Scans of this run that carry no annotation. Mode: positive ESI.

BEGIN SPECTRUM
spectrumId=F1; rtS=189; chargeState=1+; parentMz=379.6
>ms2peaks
| 71.2 | 55 |,
| 105.1 | 56 |,
| 173.5 | 49 |,
| 232.3 | 734 |,
| 233.3 | 112 |,
| 250.3 | 999 |,
| 251.3 | 146 |
END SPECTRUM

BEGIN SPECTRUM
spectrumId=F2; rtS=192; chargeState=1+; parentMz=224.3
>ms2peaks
| 57.0 | 70 |,
| 58.1 | 107 |,
| 60.1 | 60 |,
| 73.0 | 112 |,
| 79.1 | 137 |,
| 91.0 | 64 |,
| 91.1 | 86 |,
| 93.2 | 502 |,
| 114.1 | 999 |,
| 121.2 | 208 |,
| 132.1 | 541 |,
| 142.1 | 384 |,
| 155.1 | 65 |,
| 156.1 | 84 |,
| 160.1 | 620 |,
| 165.2 | 315 |,
| 183.2 | 83 |,
| 224.4 | 794 |
END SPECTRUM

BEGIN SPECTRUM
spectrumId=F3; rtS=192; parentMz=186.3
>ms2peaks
| 60.1 | 134 |,
| 95.2 | 135 |,
| 96.1 | 139 |,
| 97.1 | 60 |,
| 98.2 | 159 |,
| 109.1 | 111 |,
| 109.2 | 290 |,
| 123.2 | 558 |,
| 126.2 | 303 |,
| 138.2 | 999 |,
| 144.2 | 341 |,
| 151.2 | 520 |,
| 168.2 | 149 |,
| 168.3 | 191 |,
| 168.3 | 141 |,
| 186.3 | 143 |,
| 186.3 | 267 |,
| 186.4 | 352 |
END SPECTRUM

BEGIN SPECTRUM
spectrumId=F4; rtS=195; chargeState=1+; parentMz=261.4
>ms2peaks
| 84.1 | 504 |,
| 86.2 | 999 |,
| 130.2 | 152 |,
| 132.2 | 649 |,
| 142.2 | 51 |,
| 198.3 | 191 |,
| 244.4 | 165 |,
| 261.4 | 196 |
END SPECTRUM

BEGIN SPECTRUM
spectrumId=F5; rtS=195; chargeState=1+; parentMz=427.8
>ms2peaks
| 69.0 | 55 |,
| 71.2 | 671 |,
| 81.3 | 55 |,
| 83.1 | 123 |,
| 85.1 | 57 |,
| 85.2 | 712 |,
| 94.7 | 62 |,
| 101.2 | 613 |,
| 111.2 | 693 |,
| 114.7 | 60 |,
| 129.2 | 999 |,
| 130.2 | 63 |,
| 147.2 | 559 |,
| 173.5 | 270 |,
| 195.5 | 54 |,
| 220.8 | 58 |,
| 269.5 | 481 |,
| 287.5 | 122 |
END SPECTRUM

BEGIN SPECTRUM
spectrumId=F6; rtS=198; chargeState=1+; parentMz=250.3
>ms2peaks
| 76.8 | 44 |,
| 81.2 | 45 |,
| 105.1 | 306 |,
| 124.1 | 97 |,
| 173.5 | 114 |,
| 177.2 | 62 |,
| 196.0 | 45 |,
| 204.1 | 268 |,
| 204.3 | 439 |,
| 222.3 | 72 |,
| 227.2 | 166 |,
| 232.3 | 999 |,
| 232.3 | 106 |,
| 232.4 | 43 |,
| 250.3 | 316 |,
| 250.4 | 43 |,
| 250.4 | 203 |,
| 250.4 | 92 |
END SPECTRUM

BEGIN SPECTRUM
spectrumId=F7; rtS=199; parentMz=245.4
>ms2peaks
| 84.2 | 648 |,
| 115.1 | 187 |,
| 126.2 | 999 |,
| 133.1 | 69 |,
| 144.2 | 41 |,
| 173.5 | 105 |,
| 177.1 | 283 |,
| 203.3 | 177 |,
| 204.3 | 47 |,
| 205.2 | 83 |,
| 213.3 | 52 |,
| 245.4 | 59 |,
| 245.4 | 47 |
END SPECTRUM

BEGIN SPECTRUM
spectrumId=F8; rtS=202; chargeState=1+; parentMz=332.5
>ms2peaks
| 59.7 | 54 |,
| 68.0 | 54 |,
| 73.0 | 50 |,
| 84.5 | 58 |,
| 105.1 | 114 |,
| 120.5 | 50 |,
| 149.2 | 999 |,
| 150.2 | 110 |,
| 173.5 | 324 |,
| 184.2 | 60 |,
| 189.1 | 75 |,
| 261.4 | 54 |,
| 287.2 | 68 |,
| 332.5 | 72 |
END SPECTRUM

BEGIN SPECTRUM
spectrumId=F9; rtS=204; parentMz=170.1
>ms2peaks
| 56.0 | 322 |,
| 93.1 | 46 |,
| 97.1 | 54 |,
| 115.1 | 999 |,
| 129.1 | 374 |,
| 138.1 | 117 |,
| 147.1 | 252 |,
| 147.1 | 55 |,
| 170.3 | 156 |,
| 170.3 | 56 |
END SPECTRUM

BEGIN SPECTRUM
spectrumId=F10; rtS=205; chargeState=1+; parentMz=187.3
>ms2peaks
| 55.1 | 51 |,
| 67.1 | 50 |,
| 79.1 | 131 |,
| 81.2 | 95 |,
| 82.1 | 29 |,
| 83.2 | 64 |,
| 88.1 | 116 |,
| 95.2 | 33 |,
| 107.2 | 82 |,
| 109.2 | 41 |,
| 113.2 | 53 |,
| 120.1 | 37 |,
| 124.2 | 258 |,
| 137.2 | 36 |,
| 152.3 | 114 |,
| 169.3 | 188 |,
| 170.3 | 175 |,
| 187.3 | 999 |
END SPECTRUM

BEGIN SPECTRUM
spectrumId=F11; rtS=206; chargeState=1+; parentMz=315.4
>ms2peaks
| 105.1 | 191 |,
| 127.6 | 44 |,
| 149.2 | 999 |,
| 150.2 | 69 |,
| 173.5 | 184 |,
| 212.1 | 45 |,
| 315.5 | 73 |
END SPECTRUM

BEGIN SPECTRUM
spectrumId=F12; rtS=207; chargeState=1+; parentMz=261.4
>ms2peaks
| 72.2 | 999 |,
| 84.1 | 431 |,
| 86.2 | 84 |,
| 130.2 | 111 |,
| 132.2 | 784 |,
| 170.3 | 77 |,
| 184.3 | 140 |,
| 198.3 | 92 |,
| 244.4 | 162 |,
| 261.4 | 136 |
END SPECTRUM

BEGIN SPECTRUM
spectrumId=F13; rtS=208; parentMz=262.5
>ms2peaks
| 72.2 | 232 |,
| 73.2 | 90 |,
| 84.1 | 79 |,
| 85.1 | 25 |,
| 86.1 | 15 |,
| 86.2 | 25 |,
| 99.1 | 15 |,
| 114.2 | 47 |,
| 132.2 | 102 |,
| 133.2 | 123 |,
| 149.3 | 234 |,
| 173.5 | 26 |,
| 185.3 | 22 |,
| 244.4 | 30 |,
| 245.4 | 30 |,
| 262.4 | 93 |,
| 262.5 | 999 |,
| 262.5 | 75 |
END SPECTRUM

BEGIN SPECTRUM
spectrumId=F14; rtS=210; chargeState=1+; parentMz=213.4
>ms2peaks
| 56.1 | 41 |,
| 73.1 | 999 |,
| 81.2 | 104 |,
| 85.0 | 56 |,
| 95.2 | 170 |,
| 123.2 | 217 |,
| 132.1 | 72 |,
| 132.1 | 134 |,
| 141.2 | 175 |,
| 150.1 | 241 |,
| 150.1 | 96 |,
| 153.2 | 55 |,
| 173.1 | 56 |,
| 173.2 | 179 |,
| 173.5 | 65 |,
| 195.3 | 47 |,
| 213.4 | 629 |
END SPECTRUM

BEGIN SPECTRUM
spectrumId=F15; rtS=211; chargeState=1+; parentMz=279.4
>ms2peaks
| 57.1 | 15 |,
| 149.2 | 186 |,
| 201.2 | 80 |,
| 219.3 | 334 |,
| 279.4 | 999 |,
| 279.5 | 14 |
END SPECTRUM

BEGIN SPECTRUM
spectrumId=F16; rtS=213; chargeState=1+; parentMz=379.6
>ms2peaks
| 70.7 | 52 |,
| 71.2 | 84 |,
| 86.7 | 54 |,
| 105.1 | 53 |,
| 117.1 | 55 |,
| 141.1 | 54 |,
| 144.3 | 53 |,
| 173.5 | 202 |,
| 197.5 | 62 |,
| 208.4 | 55 |,
| 232.3 | 409 |,
| 233.3 | 916 |,
| 234.3 | 63 |,
| 250.3 | 356 |,
| 251.3 | 999 |,
| 252.3 | 52 |,
| 321.7 | 54 |,
| 343.6 | 54 |
END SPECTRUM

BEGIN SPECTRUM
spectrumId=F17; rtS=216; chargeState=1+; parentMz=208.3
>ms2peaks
| 85.0 | 999 |,
| 103.1 | 219 |,
| 121.1 | 85 |,
| 126.1 | 162 |,
| 144.1 | 146 |,
| 149.2 | 41 |,
| 208.3 | 341 |
END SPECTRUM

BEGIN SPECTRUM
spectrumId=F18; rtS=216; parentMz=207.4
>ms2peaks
| 55.1 | 54 |,
| 57.1 | 85 |,
| 85.0 | 999 |,
| 89.1 | 170 |,
| 103.1 | 177 |,
| 121.1 | 72 |,
| 126.1 | 164 |,
| 144.1 | 168 |,
| 149.2 | 48 |,
| 173.5 | 52 |,
| 190.3 | 46 |,
| 207.3 | 62 |,
| 207.3 | 50 |,
| 207.4 | 114 |
END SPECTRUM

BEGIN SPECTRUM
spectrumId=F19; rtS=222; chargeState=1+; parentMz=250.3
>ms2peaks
| 105.1 | 247 |,
| 116.4 | 43 |,
| 124.1 | 102 |,
| 163.3 | 46 |,
| 173.5 | 125 |,
| 177.2 | 76 |,
| 186.2 | 58 |,
| 195.3 | 55 |,
| 203.3 | 70 |,
| 204.1 | 185 |,
| 204.3 | 419 |,
| 222.3 | 87 |,
| 227.2 | 160 |,
| 232.3 | 999 |,
| 232.4 | 45 |,
| 250.3 | 367 |,
| 250.4 | 219 |,
| 250.4 | 59 |
END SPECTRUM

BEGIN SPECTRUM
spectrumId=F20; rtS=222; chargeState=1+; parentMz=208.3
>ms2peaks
| 85.0 | 999 |,
| 103.1 | 235 |,
| 121.1 | 99 |,
| 126.1 | 145 |,
| 144.1 | 152 |,
| 162.3 | 409 |,
| 190.3 | 343 |,
| 208.3 | 713 |
END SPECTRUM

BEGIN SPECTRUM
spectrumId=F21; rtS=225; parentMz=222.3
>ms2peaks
| 58.1 | 371 |,
| 91.1 | 192 |,
| 112.1 | 334 |,
| 119.2 | 446 |,
| 120.2 | 180 |,
| 121.2 | 286 |,
| 130.1 | 102 |,
| 135.2 | 223 |,
| 140.1 | 191 |,
| 141.1 | 92 |,
| 158.1 | 97 |,
| 163.2 | 191 |,
| 173.5 | 91 |,
| 178.3 | 325 |,
| 181.3 | 105 |,
| 222.3 | 999 |,
| 222.4 | 326 |,
| 222.4 | 78 |
END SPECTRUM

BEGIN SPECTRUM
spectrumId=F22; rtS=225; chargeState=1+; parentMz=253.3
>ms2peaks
| 69.1 | 41 |,
| 95.2 | 41 |,
| 123.2 | 269 |,
| 126.1 | 115 |,
| 165.2 | 999 |,
| 173.5 | 52 |,
| 173.5 | 68 |,
| 253.3 | 82 |,
| 253.3 | 109 |,
| 253.4 | 129 |
END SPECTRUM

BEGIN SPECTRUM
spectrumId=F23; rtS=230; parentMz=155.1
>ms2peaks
| 55.1 | 71 |,
| 67.1 | 86 |,
| 73.0 | 472 |,
| 73.1 | 318 |,
| 81.2 | 91 |,
| 91.0 | 445 |,
| 95.1 | 67 |,
| 95.2 | 50 |,
| 97.2 | 51 |,
| 109.1 | 106 |,
| 111.2 | 87 |,
| 114.1 | 503 |,
| 114.2 | 217 |,
| 132.1 | 271 |,
| 155.1 | 56 |,
| 155.2 | 107 |,
| 155.3 | 48 |,
| 155.3 | 999 |
END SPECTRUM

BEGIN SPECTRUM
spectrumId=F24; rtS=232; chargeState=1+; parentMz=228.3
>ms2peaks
| 74.1 | 52 |,
| 80.1 | 95 |,
| 95.2 | 168 |,
| 108.2 | 41 |,
| 112.2 | 42 |,
| 120.1 | 60 |,
| 122.2 | 999 |,
| 123.2 | 51 |,
| 126.1 | 50 |,
| 150.2 | 113 |,
| 154.2 | 54 |,
| 182.3 | 670 |,
| 228.3 | 482 |,
| 228.5 | 75 |
END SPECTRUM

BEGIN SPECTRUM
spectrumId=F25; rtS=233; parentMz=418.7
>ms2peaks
| 66.2 | 62 |,
| 71.2 | 627 |,
| 85.2 | 343 |,
| 101.2 | 141 |,
| 111.2 | 238 |,
| 129.2 | 310 |,
| 147.2 | 121 |,
| 149.2 | 999 |,
| 173.5 | 68 |,
| 173.5 | 116 |,
| 183.3 | 150 |,
| 201.3 | 836 |,
| 202.3 | 64 |,
| 311.5 | 86 |,
| 326.8 | 61 |,
| 329.5 | 148 |,
| 401.6 | 623 |,
| 402.6 | 110 |
END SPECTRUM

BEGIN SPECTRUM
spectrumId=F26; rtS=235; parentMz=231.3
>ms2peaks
| 62.3 | 42 |,
| 93.8 | 45 |,
| 106.1 | 150 |,
| 109.2 | 44 |,
| 121.5 | 48 |,
| 135.6 | 44 |,
| 150.1 | 89 |,
| 161.8 | 51 |,
| 162.5 | 45 |,
| 163.2 | 52 |,
| 168.1 | 100 |,
| 172.3 | 63 |,
| 173.5 | 164 |,
| 173.5 | 50 |,
| 188.3 | 146 |,
| 216.3 | 137 |,
| 231.3 | 999 |,
| 231.4 | 55 |
END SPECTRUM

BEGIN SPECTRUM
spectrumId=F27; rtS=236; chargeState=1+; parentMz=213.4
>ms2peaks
| 99.1 | 111 |,
| 115.2 | 999 |,
| 150.1 | 74 |,
| 173.2 | 61 |,
| 173.5 | 43 |,
| 213.4 | 948 |
END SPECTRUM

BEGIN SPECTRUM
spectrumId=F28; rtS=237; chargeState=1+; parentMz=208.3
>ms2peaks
| 85.0 | 938 |,
| 93.1 | 65 |,
| 94.2 | 78 |,
| 103.1 | 200 |,
| 106.2 | 99 |,
| 120.2 | 44 |,
| 121.1 | 106 |,
| 121.2 | 55 |,
| 126.1 | 126 |,
| 144.1 | 175 |,
| 149.2 | 39 |,
| 162.2 | 66 |,
| 162.3 | 278 |,
| 172.3 | 54 |,
| 190.3 | 820 |,
| 208.3 | 999 |
END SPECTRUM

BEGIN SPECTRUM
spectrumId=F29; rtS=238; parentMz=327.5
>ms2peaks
| 86.1 | 105 |,
| 95.1 | 174 |,
| 99.1 | 612 |,
| 127.2 | 104 |,
| 153.2 | 115 |,
| 163.3 | 107 |,
| 173.5 | 184 |,
| 175.2 | 131 |,
| 225.3 | 225 |,
| 233.3 | 225 |,
| 242.4 | 260 |,
| 251.3 | 121 |,
| 264.3 | 141 |,
| 284.5 | 318 |,
| 327.4 | 999 |,
| 327.5 | 371 |,
| 327.5 | 93 |,
| 327.6 | 109 |
END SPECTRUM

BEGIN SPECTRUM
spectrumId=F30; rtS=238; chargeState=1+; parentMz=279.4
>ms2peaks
| 57.1 | 23 |,
| 149.2 | 190 |,
| 173.5 | 39 |,
| 219.3 | 473 |,
| 279.4 | 999 |
END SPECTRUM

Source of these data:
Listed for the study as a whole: Synechococcus, environmental samples
MS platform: Orbitrap ID-X
Run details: method: Orbitrap ID-X, positive mode, MS2; extract: PPL solid-phase extraction; material: algal extract
Data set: DOM Interlab-LCMS 2021 - lab13
